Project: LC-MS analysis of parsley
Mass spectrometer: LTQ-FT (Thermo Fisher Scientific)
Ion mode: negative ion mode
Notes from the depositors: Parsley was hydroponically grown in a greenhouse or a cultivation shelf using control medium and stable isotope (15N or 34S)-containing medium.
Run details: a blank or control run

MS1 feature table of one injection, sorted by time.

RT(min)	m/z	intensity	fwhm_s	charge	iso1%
103.12	452.2960	1.5e3	10	-	-
103.12	522.2619	1.4e3	42	-	-
103.12	521.0934	1.4e3	21	-	-
103.12	508.1993	1.3e3	18	-	-
103.12	767.5520	1.2e3	31	-	-
103.12	480.2816	1.2e3	16	-	-
103.12	733.5326	1.1e3	21	-	-
103.12	532.2516	1.0e3	18	-	-
103.12	515.2356	9.8e2	10	-	-
103.16	701.5408	2.6e3	108	-	-
103.16	748.5493	2.1e3	172	-	-
103.16	534.1279	1.5e3	118	-	-
103.16	541.2519	1.4e3	36	-	-
103.16	653.2968	1.3e3	18	-	-
103.16	377.2733	1.1e3	29	-	-
103.16	702.5627	1.0e3	16	-	-
103.16	758.5027	7.7e2	16	-	-
103.20	473.2711	2.0e3	44	-	-
103.20	779.5362	1.9e3	34	-	-
103.20	279.1637	1.7e3	34	-	-
103.20	999.8664	1.6e3	83	-	-
103.20	566.3464	1.4e3	77	-	-
103.20	444.2638	1.1e3	36	-	-
103.20	453.2799	8.7e2	34	-	-
103.20	467.3153	7.8e2	29	-	-
103.25	584.3560	1.7e3	81	-	-
103.25	504.2129	1.7e3	31	-	-
103.25	1105.2995	1.7e3	26	-	-
103.25	552.1890	1.0e3	55	-	-
103.29	521.2203	2.5e3	16	-	-
103.29	442.2840	2.3e3	21	-	-
103.29	540.3223	2.1e3	118	-	-
103.29	502.5237	1.8e3	23	-	-
103.29	523.3321	1.6e3	55	-	-
103.29	368.5156	1.5e3	26	-	-
103.29	514.3069	1.4e3	44	-	-
103.29	425.1994	1.2e3	47	-	-
103.34	960.9711	1.5e3	62	-	-
103.34	394.9764	1.1e3	75	-	-
103.34	537.2333	1.1e3	21	-	-
103.34	576.3182	7.9e2	16	-	-
103.38	826.4500	1.6e3	29	-	-
103.38	678.5360	1.5e3	113	-	-
103.38	602.3397	1.3e3	82	-	-
103.38	450.3166	9.7e2	26	-	-
103.38	877.6297	8.8e2	21	-	-
103.42	597.3145	2.2e3	225	-	-
103.42	496.3140	1.8e3	75	-	-
103.42	502.5086	1.7e3	39	-	-
103.42	543.3130	1.7e3	101	-	-
103.42	469.2833	1.1e3	34	-	-
103.42	460.6314	1.1e3	29	-	-
103.46	757.5390	1.1e3	23	-	-
103.46	325.1849	9.7e2	16	-	-
103.51	455.2772	1.7e3	39	-	-
103.51	825.5254	1.6e3	80	-	-
103.51	452.2954	1.6e3	34	-	-
103.51	470.2984	1.1e3	54	-	-
103.55	546.2779	1.3e3	21	-	-
103.55	829.5464	1.2e3	16	-	-
103.55	636.2915	7.7e2	13	-	-
103.59	501.2017	1.8e3	73	-	-
103.59	945.5775	1.6e3	47	-	-
103.59	444.2637	1.5e3	71	-	-
103.59	604.2475	1.3e3	79	-	-
103.59	517.5964	1.2e3	31	-	-
103.59	844.5369	1.1e3	29	-	-
103.64	498.3474	2.5e3	31	-	-
103.64	701.4768	1.7e3	13	-	-
103.64	702.5442	1.5e3	83	-	-
103.64	596.3850	1.4e3	154	-	-
103.64	481.4591	1.2e3	42	-	-
103.64	481.5664	1.0e3	31	-	-
103.64	575.2492	8.5e2	29	-	-
103.68	674.3626	1.8e3	167	-	-
103.68	503.1989	1.5e3	93	-	-
103.68	711.5053	1.3e3	16	-	-
103.68	806.5138	1.3e3	26	-	-
103.68	515.2353	1.3e3	23	-	-
103.68	525.2024	1.0e3	26	-	-
103.73	442.2840	2.4e3	41	-	-
103.73	345.4644	1.8e3	65	-	-
103.73	1105.3464	1.6e3	23	-	-
103.73	267.1437	1.4e3	16	-	-
103.73	512.9610	1.4e3	44	-	-
103.73	394.8164	1.3e3	18	-	-
103.73	511.3413	1.2e3	26	-	-
103.73	537.2334	1.0e3	26	-	-
103.73	522.2636	9.4e2	16	-	-
103.77	1022.8997	2.1e3	13	-	-
103.77	515.2825	1.8e3	142	-	-
103.77	368.4951	1.7e3	21	-	-
103.77	627.4338	1.7e3	47	-	-
103.77	503.2817	1.5e3	89	-	-
103.77	425.1887	1.4e3	49	-	-
103.77	716.6139	1.2e3	146	-	-
103.77	545.2931	1.2e3	68	-	-
103.77	715.5372	1.0e3	18	-	-
103.77	325.1383	9.7e2	52	-	-
103.81	687.5456	1.3e3	131	-	-
103.81	516.8528	1.3e3	76	-	-
103.81	547.2722	1.2e3	29	-	-
103.81	514.2425	1.1e3	16	-	-
103.81	408.2871	1.1e3	42	-	-
103.81	413.2500	1.0e3	21	-	-
103.81	782.4529	8.6e2	18	-	-
103.86	909.7382	1.1e3	39	-	-
103.86	678.5723	6.9e2	28	-	-
103.90	442.2846	2.0e3	44	-	-
103.90	509.3259	1.5e3	18	-	-
103.90	579.3950	1.3e3	44	-	-
103.90	510.1879	1.1e3	54	-	-
103.90	473.2833	1.1e3	18	-	-
103.90	677.6095	8.3e2	24	-	-
103.94	502.5002	2.2e3	29	-	-
103.94	576.3252	2.1e3	26	-	-
103.94	394.8203	1.7e3	31	-	-
103.94	682.5579	1.6e3	44	-	-
103.94	678.3213	1.3e3	79	-	-
103.94	453.2633	1.3e3	100	-	-
103.94	276.3739	1.2e3	21	-	-
103.94	675.4263	1.1e3	31	-	-
103.94	263.2132	1.1e3	57	-	-
103.94	382.2632	1.1e3	50	-	-
103.94	758.5015	1.1e3	92	-	-
103.94	379.2442	1.0e3	10	-	-
103.94	504.2128	9.8e2	49	-	-
103.94	290.9202	9.2e2	31	-	-
103.94	240.3250	9.0e2	28	-	-
103.99	422.7973	1.0e3	23	-	-
103.99	766.4392	9.0e2	23	-	-
104.03	985.7084	1.7e3	39	-	-
104.03	1094.9358	1.5e3	74	-	-
104.03	450.2254	1.4e3	147	-	-
104.03	844.0943	1.4e3	116	-	-
104.03	323.1064	1.3e3	44	-	-
104.03	333.1355	1.1e3	29	-	-
104.03	517.4726	1.1e3	57	-	-
104.03	444.2274	1.1e3	57	-	-
104.07	1105.4602	2.6e3	42	-	-
104.07	502.4945	2.3e3	34	-	-
104.07	498.3476	2.3e3	39	-	-
104.07	345.4676	1.8e3	29	-	-
104.07	325.1529	1.7e3	150	-	-
104.07	430.2477	1.4e3	21	-	-
104.07	521.0936	1.3e3	29	-	-
104.07	483.1827	1.1e3	34	-	-
104.07	757.5395	1.1e3	66	-	-
104.07	649.3399	1.0e3	36	-	-
104.11	789.5965	2.4e3	50	-	-
104.11	502.4754	2.2e3	34	-	-
104.11	368.4872	1.6e3	31	-	-
104.11	528.2950	1.3e3	39	-	-
104.11	430.2163	1.3e3	97	-	-
104.11	447.2971	1.1e3	23	-	-
104.11	1082.7735	9.3e2	76	-	-
104.15	660.3104	2.5e3	115	-	-
104.15	368.4981	1.7e3	15	-	-
104.15	703.4931	1.7e3	13	-	-
104.15	582.3325	1.6e3	92	-	-
104.15	587.3218	1.6e3	58	-	-
104.15	522.2287	1.1e3	52	-	-
104.15	679.5193	8.8e2	15	-	-
104.20	754.5694	1.8e3	115	-	-
104.20	853.6085	1.6e3	15	-	-
104.20	425.1743	1.1e3	39	-	-
104.20	577.3182	9.4e2	49	-	-
104.20	787.4993	9.0e2	45	-	-
104.20	575.2490	7.8e2	45	-	-
104.24	1381.7875	2.4e3	21	-	-
104.24	584.3573	1.8e3	84	-	-
104.24	506.3793	1.5e3	37	-	-
104.24	1044.9386	1.3e3	42	-	-
104.24	382.2633	1.3e3	58	-	-
104.24	552.7087	9.8e2	18	-	-
104.24	744.5144	9.1e2	16	-	-
104.24	486.2875	8.8e2	16	-	-
104.29	577.2285	2.0e3	167	-	-
104.29	496.3446	1.8e3	66	-	-
104.29	587.2578	1.4e3	36	-	-
104.29	807.6330	1.3e3	50	-	-
104.29	720.5740	1.2e3	29	-	-
104.29	811.5373	1.1e3	61	-	-
104.29	445.2484	1.1e3	19	-	-
104.29	823.5147	1.1e3	45	-	-
104.33	886.6131	2.0e3	115	-	-
104.33	345.4516	1.6e3	23	-	-
104.33	677.5684	1.4e3	167	-	-
104.33	829.5481	1.3e3	71	-	-
104.33	472.2776	9.9e2	44	-	-
104.38	602.3398	1.9e3	71	-	-
104.38	547.2724	1.2e3	45	-	-
104.38	400.2548	1.2e3	16	-	-
104.38	715.5921	1.0e3	66	-	-
104.38	634.2949	1.0e3	51	-	-
104.38	493.3028	9.4e2	29	-	-
104.42	552.7300	2.6e3	26	-	-
104.42	679.5318	2.1e3	124	-	-
104.42	368.4901	1.3e3	27	-	-
104.42	644.9603	1.1e3	74	-	-
